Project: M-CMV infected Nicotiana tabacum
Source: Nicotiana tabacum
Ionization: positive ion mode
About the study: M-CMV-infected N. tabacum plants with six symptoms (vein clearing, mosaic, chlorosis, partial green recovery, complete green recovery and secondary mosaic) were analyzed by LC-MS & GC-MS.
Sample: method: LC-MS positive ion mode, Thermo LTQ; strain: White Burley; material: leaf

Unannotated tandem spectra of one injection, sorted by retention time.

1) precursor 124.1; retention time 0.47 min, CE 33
  m/z (Th) norm. int.
=====================
      67.9          6
      95.0          3
     106.9        100
     123.8         51

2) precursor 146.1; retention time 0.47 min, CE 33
  m/z (Th) norm. int.
=====================
      57.9          3
      71.8         46
      74.9         25
     112.0         14
     126.9          3
     128.3          2
     128.9        100
     146.2          5

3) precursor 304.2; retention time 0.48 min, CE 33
  m/z (Th) norm. int.
=====================
     199.1         14
     286.9        100

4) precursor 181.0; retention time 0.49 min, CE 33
  m/z (Th) norm. int.
=====================
     132.1          5
     133.1         74
     134.1        100
     135.1         24
     149.0          3
     160.9          2
     162.0          9
     163.0         51
     164.0          6

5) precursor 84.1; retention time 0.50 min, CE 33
  m/z (Th) norm. int.
=====================
      83.8        100

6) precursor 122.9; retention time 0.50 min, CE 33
  m/z (Th) norm. int.
=====================
     104.8        100
     123.0         28

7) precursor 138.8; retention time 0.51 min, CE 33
  m/z (Th) norm. int.
=====================
      68.9          6
      92.7          6
      95.0          4
     110.2          3
     111.0          4
     120.7        100
     129.5          3
     139.0         20

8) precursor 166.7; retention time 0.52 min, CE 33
  m/z (Th) norm. int.
=====================
     121.0          9
     123.1          3
     134.9         10
     139.1          4
     148.8        100
     166.8          8

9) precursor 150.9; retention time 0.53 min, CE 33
  m/z (Th) norm. int.
=====================
     123.1          3
     132.9        100
     150.7          7

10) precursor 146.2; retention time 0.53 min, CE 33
  m/z (Th) norm. int.
=====================
      57.9          3
      72.0         46
      74.9         24
     112.0         14
     129.0        100
     146.1          5

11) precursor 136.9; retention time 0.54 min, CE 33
  m/z (Th) norm. int.
=====================
      88.9          9
      89.9          8
      91.0          5
      93.1         49
     107.8          8
     109.0         16
     117.1          8
     117.7         61
     118.9         28
     137.0        100

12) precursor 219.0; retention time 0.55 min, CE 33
  m/z (Th) norm. int.
=====================
     200.9        100
     218.7         46

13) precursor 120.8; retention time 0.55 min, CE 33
  m/z (Th) norm. int.
=====================
     101.8         33
     102.8        100
     120.9          8

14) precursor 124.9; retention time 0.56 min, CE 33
  m/z (Th) norm. int.
=====================
      69.0          2
      80.9          5
      81.8          3
      92.9          7
      95.0          2
      96.8          3
      98.8          2
     101.5          3
     106.8        100
     124.9         61

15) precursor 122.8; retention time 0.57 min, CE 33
  m/z (Th) norm. int.
=====================
     104.8        100
     122.9          5

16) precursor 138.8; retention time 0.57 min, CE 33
  m/z (Th) norm. int.
=====================
      68.9         13
      82.8          6
      92.7         41
      94.9         13
     110.0         10
     111.0         13
     119.9         21
     120.9        100
     129.5          8
     138.9         51

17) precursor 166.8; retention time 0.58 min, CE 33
  m/z (Th) norm. int.
=====================
     121.0          6
     123.0          3
     134.9         12
     139.0          4
     148.8        100
     166.7          7

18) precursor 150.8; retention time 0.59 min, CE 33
  m/z (Th) norm. int.
=====================
     123.1          3
     132.8        100
     150.9          8

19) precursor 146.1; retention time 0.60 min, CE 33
  m/z (Th) norm. int.
=====================
      57.8          4
      72.0         47
      74.9         24
     112.0         15
     127.0          2
     129.0        100
     146.2          5

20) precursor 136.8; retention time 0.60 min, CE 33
  m/z (Th) norm. int.
=====================
      81.1          6
      91.0          5
      92.9         14
     101.1          4
     108.0          7
     108.9         18
     115.9          4
     117.9        100
     118.9         60
     137.1         39

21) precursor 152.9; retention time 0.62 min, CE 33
  m/z (Th) norm. int.
=====================
     106.8          5
     108.8          4
     124.0          9
     125.0          3
     133.9         81
     134.9        100
     136.1          4
     143.6          2
     152.9          9

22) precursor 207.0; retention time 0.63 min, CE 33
  m/z (Th) norm. int.
=====================
     122.8        100

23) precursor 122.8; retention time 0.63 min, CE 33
  m/z (Th) norm. int.
=====================
     122.8        100

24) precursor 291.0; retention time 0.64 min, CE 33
  m/z (Th) norm. int.
=====================
     206.8        100

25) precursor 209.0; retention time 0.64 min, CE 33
  m/z (Th) norm. int.
=====================
     122.8         39
     123.7          6
     124.8         63
     190.9         49
     192.0        100
     193.1          7

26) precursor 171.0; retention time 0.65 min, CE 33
  m/z (Th) norm. int.
=====================
     109.0         13
     124.0         31
     124.9         15
     126.1         11
     139.4          4
     152.4          6
     153.3         13
     154.0        100

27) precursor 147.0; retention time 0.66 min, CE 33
  m/z (Th) norm. int.
=====================
     129.9        100

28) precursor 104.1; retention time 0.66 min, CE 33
  m/z (Th) norm. int.
=====================
     103.9        100

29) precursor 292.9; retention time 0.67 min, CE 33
  m/z (Th) norm. int.
=====================
     129.9          8
     147.0        100

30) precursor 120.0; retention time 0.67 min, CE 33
  m/z (Th) norm. int.
=====================
      73.8         85
     101.9        100
     119.9         56

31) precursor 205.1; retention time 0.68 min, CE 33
  m/z (Th) norm. int.
=====================
     169.3          8
     170.0         36
     186.1         11
     187.0        100
     188.0          5

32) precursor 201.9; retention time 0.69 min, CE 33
  m/z (Th) norm. int.
=====================
     129.1         18
     155.0         16
     156.1         30
     158.9         13
     168.9         66
     170.0         35
     174.0         13
     183.1        100
     184.1         52
     185.2         45

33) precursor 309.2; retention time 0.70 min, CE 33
  m/z (Th) norm. int.
=====================
     273.2         22
     274.2          3
     291.2        100

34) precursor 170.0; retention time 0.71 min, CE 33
  m/z (Th) norm. int.
=====================
      55.8          5
      73.8         35
      77.9        100
     101.8          5
     123.0         23
     134.0          7
     141.0         22
     150.9         20
     152.0         95
     153.1          7

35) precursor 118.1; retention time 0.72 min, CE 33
  m/z (Th) norm. int.
=====================
      86.9          9
     100.0         32
     100.9          3
     118.0        100

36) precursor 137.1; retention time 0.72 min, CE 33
  m/z (Th) norm. int.
=====================
      90.8         40
     108.8         17
     119.1        100

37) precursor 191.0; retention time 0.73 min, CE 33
  m/z (Th) norm. int.
=====================
      61.8         22
     173.1        100
     174.0         31

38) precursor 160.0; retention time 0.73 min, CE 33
  m/z (Th) norm. int.
=====================
      69.9         10
     114.0        100
     115.9         14
     141.1          4
     142.0         26
     160.1          8

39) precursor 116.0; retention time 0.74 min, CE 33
  m/z (Th) norm. int.
=====================
      69.9         30
      96.9          1
     116.0        100

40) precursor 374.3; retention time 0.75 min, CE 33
  m/z (Th) norm. int.
=====================
     170.0          8
     338.1         24
     339.2        100
     356.4          4
     357.2          5

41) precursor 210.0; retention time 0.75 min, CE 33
  m/z (Th) norm. int.
=====================
     193.0        100

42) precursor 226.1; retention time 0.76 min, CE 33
  m/z (Th) norm. int.
=====================
     102.9         21
     123.9        100
     125.0          6

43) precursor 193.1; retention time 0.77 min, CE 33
  m/z (Th) norm. int.
=====================
     128.8          4
     138.9          4
     147.0        100
     157.0         81
     164.7          9
     174.2          3
     175.0         12

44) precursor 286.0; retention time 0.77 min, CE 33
  m/z (Th) norm. int.
=====================
     124.0        100
     251.1          9
     269.0          5

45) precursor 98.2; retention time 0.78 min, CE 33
  m/z (Th) norm. int.
=====================
      97.0          6
      97.9        100

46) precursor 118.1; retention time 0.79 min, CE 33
  m/z (Th) norm. int.
=====================
     100.0         17
     100.9        100
     118.0         68

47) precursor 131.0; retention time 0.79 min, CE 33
  m/z (Th) norm. int.
=====================
     114.0        100
     131.0         14

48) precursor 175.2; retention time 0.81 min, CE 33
  m/z (Th) norm. int.
=====================
      84.0          5
     111.8        100
     114.9          3
     116.0          2
     128.1         22
     129.0         85
     156.9         32
     158.0          3

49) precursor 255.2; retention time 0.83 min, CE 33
  m/z (Th) norm. int.
=====================
     123.0        100

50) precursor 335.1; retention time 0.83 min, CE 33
  m/z (Th) norm. int.
=====================
     122.9        100

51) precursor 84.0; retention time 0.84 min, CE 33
  m/z (Th) norm. int.
=====================
      83.9        100

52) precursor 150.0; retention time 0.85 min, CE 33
  m/z (Th) norm. int.
=====================
     102.9          2
     121.0          2
     122.0          2
     123.1          3
     130.9          4
     131.9          8
     132.9          2
     150.0        100

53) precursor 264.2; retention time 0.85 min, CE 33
  m/z (Th) norm. int.
=====================
     101.9          8
     119.9         10
     132.0         20
     163.1        100
     164.1          9
     175.2         33
     203.2         20
     219.2          9
     245.2         19
     246.2         56

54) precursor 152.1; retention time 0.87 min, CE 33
  m/z (Th) norm. int.
=====================
      89.0          3
     108.9          3
     123.0         74
     124.1         11
     125.1          2
     132.1          2
     133.1         12
     134.8        100
     152.0          8

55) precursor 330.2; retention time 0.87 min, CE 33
  m/z (Th) norm. int.
=====================
     163.0          4
     217.0          3
     241.0          7
     259.1         44
     276.8          9
     294.4          9
     295.1        100
     312.1          5
     313.0          8

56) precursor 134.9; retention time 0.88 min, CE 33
  m/z (Th) norm. int.
=====================
      61.9          6
      88.0          5
      88.9        100
     106.7         36
     115.9         10
     116.9         13
     135.2         25

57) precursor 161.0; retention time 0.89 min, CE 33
  m/z (Th) norm. int.
=====================
     130.0        100
     130.9          3
     132.0          4
     133.0          3
     142.9          4
     144.0          3
     161.1         28

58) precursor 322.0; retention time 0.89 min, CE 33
  m/z (Th) norm. int.
=====================
     278.1        100

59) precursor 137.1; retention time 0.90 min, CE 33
  m/z (Th) norm. int.
=====================
     136.0        100
     137.0          9

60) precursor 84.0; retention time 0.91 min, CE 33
  m/z (Th) norm. int.
=====================
      83.9        100

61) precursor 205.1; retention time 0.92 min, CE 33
  m/z (Th) norm. int.
=====================
      83.9          3
     109.0          2
     149.1          8
     169.2          8
     170.1         29
     184.2          3
     186.1         36
     187.0        100
     188.0          8
     196.7          4

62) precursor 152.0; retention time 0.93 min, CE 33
  m/z (Th) norm. int.
=====================
     108.8          2
     109.9          4
     123.1          4
     124.0          1
     133.1          1
     134.9         26
     136.0          2
     152.0        100

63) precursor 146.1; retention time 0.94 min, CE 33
  m/z (Th) norm. int.
=====================
      59.9          8
      85.8         13
      86.8         48
      87.9          1
     103.9         43
     111.0          2
     127.9         64
     129.0         34
     130.0          2
     146.0        100

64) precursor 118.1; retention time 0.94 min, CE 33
  m/z (Th) norm. int.
=====================
      71.9        100
     118.0         41

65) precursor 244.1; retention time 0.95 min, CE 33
  m/z (Th) norm. int.
=====================
     111.9        100

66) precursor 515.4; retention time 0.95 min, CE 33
  m/z (Th) norm. int.
=====================
     258.2          8
     284.2         13
     341.3        100
     342.2         19
     432.2         22
     458.3         30
     459.4          8
     469.4         22
     472.4          9
     497.4         21

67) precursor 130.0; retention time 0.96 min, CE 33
  m/z (Th) norm. int.
=====================
      85.0          6
     111.8        100
     130.1         57

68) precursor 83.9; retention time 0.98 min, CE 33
  m/z (Th) norm. int.
=====================
      55.0          1
      83.8        100

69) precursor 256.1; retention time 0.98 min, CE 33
  m/z (Th) norm. int.
=====================
     123.9        100

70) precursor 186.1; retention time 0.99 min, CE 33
  m/z (Th) norm. int.
=====================
      83.9        100
     110.0          5
     138.9          3
     142.0         45
     142.9          3
     157.0          3
     167.0         10
     168.1         15
     169.1         12
     170.1          7

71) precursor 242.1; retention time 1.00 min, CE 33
  m/z (Th) norm. int.
=====================
     223.2          2
     224.9        100

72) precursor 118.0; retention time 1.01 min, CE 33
  m/z (Th) norm. int.
=====================
      71.9         98
      84.9          2
      98.9          5
     100.0          8
     101.0          3
     117.9        100

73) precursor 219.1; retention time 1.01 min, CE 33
  m/z (Th) norm. int.
=====================
      89.9         43
      98.0        100
     122.0          9
     130.1          8
     170.0          7
     173.0         10
     187.2          6
     200.1          5
     201.0         16
     202.0         45

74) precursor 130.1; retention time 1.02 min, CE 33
  m/z (Th) norm. int.
=====================
      83.9        100
      84.9          3
     110.9          6
     111.9          5
     130.0         75

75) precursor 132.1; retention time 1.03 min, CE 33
  m/z (Th) norm. int.
=====================
      69.0          4
      86.9          4
     112.9          1
     114.0          4
     131.9        100

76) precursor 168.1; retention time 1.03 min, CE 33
  m/z (Th) norm. int.
=====================
     150.0        100

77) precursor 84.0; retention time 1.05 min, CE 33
  m/z (Th) norm. int.
=====================
      83.9        100

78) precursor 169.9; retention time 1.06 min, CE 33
  m/z (Th) norm. int.
=====================
     123.9        100
     153.0         27

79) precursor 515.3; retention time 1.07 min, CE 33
  m/z (Th) norm. int.
=====================
     284.2         15
     295.4         11
     341.3         77
     342.4         15
     432.4         56
     458.2        100
     459.3         23
     469.4         15
     472.3         33
     497.3         22

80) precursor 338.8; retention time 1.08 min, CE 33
  m/z (Th) norm. int.
=====================
     124.0          8
     152.9          6
     170.1        100

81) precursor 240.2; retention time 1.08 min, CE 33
  m/z (Th) norm. int.
=====================
     197.2        100
     198.2         15
     211.1         36
     212.1          5
     223.2          5

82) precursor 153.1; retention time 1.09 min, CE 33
  m/z (Th) norm. int.
=====================
     106.9         33
     125.0         17
     135.9        100

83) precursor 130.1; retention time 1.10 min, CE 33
  m/z (Th) norm. int.
=====================
      83.9        100
     111.0          3
     112.0          3
     129.9         86

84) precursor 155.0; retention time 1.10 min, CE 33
  m/z (Th) norm. int.
=====================
     106.9          9
     107.9         31
     109.0         24
     136.2         11
     136.9        100
     138.0         80

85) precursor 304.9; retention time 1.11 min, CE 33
  m/z (Th) norm. int.
=====================
     136.0          7
     153.0        100

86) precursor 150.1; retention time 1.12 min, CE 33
  m/z (Th) norm. int.
=====================
     103.8         31
     105.9          4
     130.1          2
     132.0         30
     133.0        100
     150.0          3

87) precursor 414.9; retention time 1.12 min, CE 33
  m/z (Th) norm. int.
=====================
     228.1          2
     245.3          3
     263.0        100

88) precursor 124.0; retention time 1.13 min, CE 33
  m/z (Th) norm. int.
=====================
      67.9          1
     106.9          7
     123.9        100

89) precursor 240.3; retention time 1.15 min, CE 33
  m/z (Th) norm. int.
=====================
     133.1          2
     197.1        100
     198.2         12
     211.1         11
     223.0          3

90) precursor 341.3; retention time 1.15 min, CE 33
  m/z (Th) norm. int.
=====================
     258.1         39
     259.3          7
     272.3          5
     284.1        100
     285.2         17
     295.2          9
     297.2          8
     298.2         23
     299.2          4
     310.3         12

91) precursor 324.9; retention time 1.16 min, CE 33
  m/z (Th) norm. int.
=====================
     163.1        100
     234.6          9
     242.2         14
     258.5         14
     280.4         10
     304.1         15
     306.3         42
     307.4         28
     308.3         11
     313.0         11

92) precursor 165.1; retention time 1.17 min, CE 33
  m/z (Th) norm. int.
=====================
      83.9          6
      84.9          7
     106.0         20
     107.0         42
     120.0          3
     121.0          9
     130.9         11
     131.9         15
     132.9        100
     134.0          5

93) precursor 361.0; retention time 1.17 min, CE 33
  m/z (Th) norm. int.
=====================
     162.1         18
     163.1        100
     213.2         13
     314.1         12
     316.2         12
     324.2         19
     325.0         39
     342.2         30
     343.0         29
     344.1         18

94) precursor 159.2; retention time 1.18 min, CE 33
  m/z (Th) norm. int.
=====================
     118.0          4
     129.9          1
     131.1          1
     132.0          2
     142.0          2
     144.0          1
     159.0        100

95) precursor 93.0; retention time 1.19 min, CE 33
  m/z (Th) norm. int.
=====================
      56.7          3
      62.8          2
      73.7          3
      92.9        100

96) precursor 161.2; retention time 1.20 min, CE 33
  m/z (Th) norm. int.
=====================
     105.1          1
     117.0          1
     118.4          1
     119.1          5
     130.0          1
     131.9          8
     133.0          6
     137.2          1
     143.9          1
     161.2        100

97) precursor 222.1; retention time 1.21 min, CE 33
  m/z (Th) norm. int.
=====================
     112.9          9
     169.0         12
     186.8        100
     204.1         13
     205.0         13

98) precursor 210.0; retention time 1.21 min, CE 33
  m/z (Th) norm. int.
=====================
     175.0          5
     192.9        100

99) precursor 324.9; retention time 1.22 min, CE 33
  m/z (Th) norm. int.
=====================
     120.0          5
     132.0          7
     163.1         93
     277.3          5
     288.5          6
     291.9        100
     293.0         12
     306.1         22
     307.2         29
     315.4          8

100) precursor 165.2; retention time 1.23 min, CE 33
  m/z (Th) norm. int.
=====================
      83.9          6
      85.0          6
     105.9         23
     106.8         39
     119.9          3
     121.0          9
     131.0         10
     132.1         19
     133.0        100
     134.1          4
